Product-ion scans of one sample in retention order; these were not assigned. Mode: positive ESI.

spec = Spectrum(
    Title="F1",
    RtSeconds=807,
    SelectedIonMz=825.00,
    moz=[603.180, 498.901, 468.208, 467.205, 430.914, 362.926, 355.080, 311.090, 265.962, 242.954, 226.952, 198.965, 158.964, 129.988],
    int=[7, 7, 12, 50, 22, 23, 10, 7, 7, 6, 100, 14, 57, 9]
)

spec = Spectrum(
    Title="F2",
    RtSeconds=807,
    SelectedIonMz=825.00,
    moz=[603.180, 498.902, 468.208, 467.205, 430.914, 362.926, 355.080, 311.090, 265.962, 242.954, 226.952, 198.965, 158.964, 129.988],
    int=[9, 6, 14, 62, 21, 24, 14, 8, 7, 8, 100, 18, 56, 9]
)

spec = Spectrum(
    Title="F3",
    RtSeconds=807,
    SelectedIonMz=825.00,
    moz=[603.180, 498.902, 468.208, 467.205, 430.914, 362.926, 355.080, 311.090, 265.962, 242.954, 226.951, 198.965, 158.964, 129.988],
    int=[10, 6, 17, 75, 21, 23, 16, 10, 7, 9, 100, 22, 58, 9]
)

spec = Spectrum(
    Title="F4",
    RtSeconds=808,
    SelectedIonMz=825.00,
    moz=[603.180, 469.205, 468.208, 467.205, 430.914, 362.926, 355.080, 311.090, 265.962, 242.954, 226.952, 198.965, 158.964, 129.988],
    int=[11, 7, 20, 86, 21, 24, 18, 11, 7, 10, 100, 24, 56, 8]
)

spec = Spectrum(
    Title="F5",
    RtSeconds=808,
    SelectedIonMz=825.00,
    moz=[603.180, 469.205, 468.208, 467.205, 430.914, 362.926, 355.080, 311.090, 265.962, 242.954, 226.951, 198.965, 158.964, 129.988],
    int=[13, 8, 22, 97, 20, 22, 21, 14, 7, 12, 100, 28, 57, 9]
)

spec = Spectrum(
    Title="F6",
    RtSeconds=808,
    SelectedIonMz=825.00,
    moz=[603.180, 469.205, 468.208, 467.205, 430.914, 362.926, 355.080, 311.090, 265.962, 242.954, 226.951, 198.965, 158.964, 129.988],
    int=[12, 8, 23, 100, 19, 21, 21, 14, 6, 13, 92, 29, 54, 8]
)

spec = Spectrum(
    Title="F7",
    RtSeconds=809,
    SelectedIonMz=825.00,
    moz=[603.180, 469.206, 468.208, 467.205, 430.914, 362.926, 355.080, 311.090, 265.963, 242.954, 226.952, 198.965, 158.964, 129.988],
    int=[12, 8, 23, 100, 16, 18, 22, 13, 6, 12, 82, 30, 48, 7]
)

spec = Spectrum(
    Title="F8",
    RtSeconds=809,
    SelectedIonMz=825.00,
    moz=[603.180, 469.205, 468.208, 467.205, 430.914, 362.926, 355.080, 311.090, 265.962, 242.954, 226.951, 198.965, 158.964, 129.988],
    int=[13, 8, 23, 100, 16, 17, 21, 14, 5, 12, 75, 28, 43, 7]
)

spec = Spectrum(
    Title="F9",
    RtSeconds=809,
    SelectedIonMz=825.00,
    moz=[603.180, 469.205, 468.208, 467.205, 430.914, 362.926, 355.080, 311.090, 265.962, 242.954, 226.951, 198.965, 158.964, 129.988],
    int=[13, 8, 23, 100, 15, 17, 21, 13, 5, 13, 74, 28, 42, 6]
)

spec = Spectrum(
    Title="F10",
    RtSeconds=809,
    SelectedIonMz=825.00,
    moz=[603.180, 469.206, 468.208, 467.205, 430.914, 362.926, 355.080, 311.090, 265.962, 242.954, 226.952, 198.965, 158.964, 129.988],
    int=[12, 8, 23, 100, 16, 18, 21, 14, 6, 12, 79, 29, 45, 7]
)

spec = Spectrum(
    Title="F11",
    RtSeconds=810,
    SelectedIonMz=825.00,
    moz=[603.180, 469.205, 468.208, 467.205, 430.914, 362.926, 355.080, 311.090, 265.962, 242.954, 226.952, 198.965, 158.964, 129.988],
    int=[13, 7, 22, 100, 19, 21, 22, 13, 7, 12, 92, 29, 52, 8]
)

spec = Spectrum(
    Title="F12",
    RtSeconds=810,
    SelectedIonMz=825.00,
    moz=[603.180, 469.205, 468.208, 467.205, 430.914, 362.926, 355.080, 311.090, 265.962, 242.954, 226.951, 198.965, 158.964, 129.988],
    int=[12, 7, 20, 90, 20, 23, 19, 13, 7, 11, 100, 26, 56, 8]
)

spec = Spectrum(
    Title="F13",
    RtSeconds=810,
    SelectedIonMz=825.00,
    moz=[603.180, 498.901, 468.208, 467.205, 430.914, 362.926, 355.080, 311.090, 265.962, 242.954, 226.952, 198.965, 158.964, 129.988],
    int=[10, 6, 17, 72, 21, 23, 15, 10, 8, 9, 100, 21, 57, 8]
)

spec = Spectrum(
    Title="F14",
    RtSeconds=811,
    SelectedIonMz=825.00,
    moz=[603.180, 498.901, 468.208, 467.205, 430.914, 362.926, 355.080, 311.090, 265.962, 242.954, 226.952, 198.965, 158.964, 129.988],
    int=[8, 7, 13, 56, 21, 23, 12, 7, 7, 7, 100, 16, 55, 9]
)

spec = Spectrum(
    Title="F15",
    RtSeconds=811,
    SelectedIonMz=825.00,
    moz=[603.180, 498.901, 468.208, 467.205, 430.914, 362.926, 355.080, 311.090, 294.939, 265.962, 226.951, 198.965, 158.964, 129.988],
    int=[6, 6, 9, 40, 20, 23, 9, 6, 5, 7, 100, 12, 57, 9]
)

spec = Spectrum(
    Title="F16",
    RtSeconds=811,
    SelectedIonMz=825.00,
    moz=[566.889, 498.902, 468.209, 467.205, 443.205, 430.914, 362.926, 355.080, 294.939, 265.962, 226.952, 198.965, 158.964, 129.988],
    int=[5, 6, 7, 31, 6, 21, 23, 7, 5, 7, 100, 9, 56, 9]
)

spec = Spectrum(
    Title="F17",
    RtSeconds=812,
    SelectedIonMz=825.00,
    moz=[566.889, 498.901, 468.208, 467.205, 443.205, 430.914, 362.926, 355.080, 294.939, 265.962, 226.951, 198.965, 158.964, 129.988],
    int=[6, 6, 5, 24, 6, 21, 24, 5, 6, 7, 100, 7, 56, 8]
)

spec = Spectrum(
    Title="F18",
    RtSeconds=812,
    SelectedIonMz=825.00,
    moz=[566.889, 498.902, 468.208, 467.205, 443.205, 430.914, 362.926, 355.080, 294.939, 265.963, 226.952, 198.965, 158.964, 129.988],
    int=[6, 6, 4, 19, 7, 21, 23, 4, 5, 8, 100, 6, 56, 8]
)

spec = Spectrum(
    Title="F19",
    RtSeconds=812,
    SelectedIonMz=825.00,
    moz=[634.876, 566.889, 498.902, 467.205, 443.205, 430.914, 362.926, 294.939, 265.963, 226.952, 198.965, 159.998, 158.964, 129.988],
    int=[4, 5, 6, 16, 7, 21, 23, 5, 7, 100, 5, 4, 56, 8]
)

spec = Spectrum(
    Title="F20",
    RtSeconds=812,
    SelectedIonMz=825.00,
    moz=[634.876, 566.889, 498.901, 467.205, 443.205, 430.914, 362.926, 294.939, 265.962, 226.951, 198.965, 158.964, 135.003, 129.988],
    int=[4, 6, 6, 13, 7, 21, 23, 5, 7, 100, 4, 56, 4, 8]
)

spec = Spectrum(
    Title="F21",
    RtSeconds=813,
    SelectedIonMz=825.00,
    moz=[702.864, 634.876, 566.889, 498.901, 467.205, 443.205, 430.914, 362.926, 294.939, 265.962, 226.952, 158.964, 135.003, 129.988],
    int=[4, 4, 6, 7, 12, 7, 22, 23, 5, 7, 100, 56, 4, 8]
)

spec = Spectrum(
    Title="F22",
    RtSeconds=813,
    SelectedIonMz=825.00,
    moz=[702.863, 634.876, 566.889, 498.901, 467.205, 443.205, 430.914, 362.926, 294.939, 265.962, 226.951, 159.998, 158.964, 129.988],
    int=[4, 4, 6, 6, 9, 5, 21, 23, 5, 8, 100, 4, 56, 8]
)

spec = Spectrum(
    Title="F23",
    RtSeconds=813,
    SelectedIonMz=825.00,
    moz=[702.864, 566.889, 498.901, 487.232, 467.205, 443.205, 430.914, 362.926, 294.939, 265.963, 226.952, 158.964, 135.003, 129.988],
    int=[4, 6, 6, 4, 9, 4, 21, 24, 5, 8, 100, 56, 4, 8]
)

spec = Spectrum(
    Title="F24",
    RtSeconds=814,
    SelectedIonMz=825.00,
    moz=[702.864, 566.889, 498.901, 487.232, 467.205, 443.205, 430.914, 362.926, 294.939, 265.962, 226.951, 158.964, 135.003, 129.988],
    int=[4, 6, 7, 6, 8, 4, 21, 23, 5, 8, 100, 56, 4, 8]
)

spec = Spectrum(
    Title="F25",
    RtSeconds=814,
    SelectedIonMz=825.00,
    moz=[702.864, 634.877, 566.889, 498.902, 487.232, 467.206, 430.914, 362.926, 294.939, 265.963, 226.952, 158.964, 135.003, 129.988],
    int=[4, 4, 6, 7, 7, 7, 22, 23, 5, 8, 100, 55, 4, 8]
)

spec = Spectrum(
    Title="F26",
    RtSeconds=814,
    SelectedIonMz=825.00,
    moz=[702.864, 634.876, 566.889, 498.902, 487.232, 467.205, 430.914, 362.926, 294.939, 265.963, 226.952, 158.964, 135.003, 129.988],
    int=[4, 4, 5, 6, 8, 6, 21, 23, 5, 8, 100, 55, 4, 8]
)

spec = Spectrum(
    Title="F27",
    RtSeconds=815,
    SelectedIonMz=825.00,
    moz=[702.864, 566.889, 531.257, 498.901, 487.232, 467.205, 430.914, 362.926, 294.939, 265.962, 226.951, 158.964, 135.003, 129.988],
    int=[4, 6, 4, 7, 9, 6, 21, 24, 5, 8, 100, 56, 4, 8]
)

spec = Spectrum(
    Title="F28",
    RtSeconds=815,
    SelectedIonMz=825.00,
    moz=[702.864, 634.876, 566.889, 531.258, 498.902, 487.232, 467.206, 430.914, 362.926, 294.939, 265.963, 226.952, 158.964, 129.988],
    int=[4, 4, 6, 6, 7, 9, 5, 22, 23, 5, 7, 100, 55, 8]
)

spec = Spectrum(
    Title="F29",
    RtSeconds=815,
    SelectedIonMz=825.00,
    moz=[702.864, 575.285, 566.889, 531.258, 498.901, 487.232, 467.205, 430.914, 362.926, 294.939, 265.962, 226.952, 158.964, 129.988],
    int=[4, 4, 6, 7, 7, 9, 5, 21, 23, 5, 7, 100, 55, 9]
)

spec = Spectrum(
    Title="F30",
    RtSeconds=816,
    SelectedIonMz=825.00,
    moz=[702.864, 575.284, 566.889, 531.258, 498.901, 487.232, 467.205, 430.914, 362.926, 294.939, 265.963, 226.952, 158.964, 129.988],
    int=[4, 7, 6, 10, 7, 9, 4, 22, 24, 5, 7, 100, 56, 8]
)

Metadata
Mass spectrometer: Q Exactive HF
Preparation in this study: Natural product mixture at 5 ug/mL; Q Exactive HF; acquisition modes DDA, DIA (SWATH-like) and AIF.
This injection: run type: standard; material: mixture of natural product standards; dose: 5 ug/mL; method: all-ion fragmentation (AIF), Q Exactive HF
Study: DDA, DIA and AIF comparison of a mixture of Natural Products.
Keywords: DDA MS/MS, DIA, AIF, Natural Products
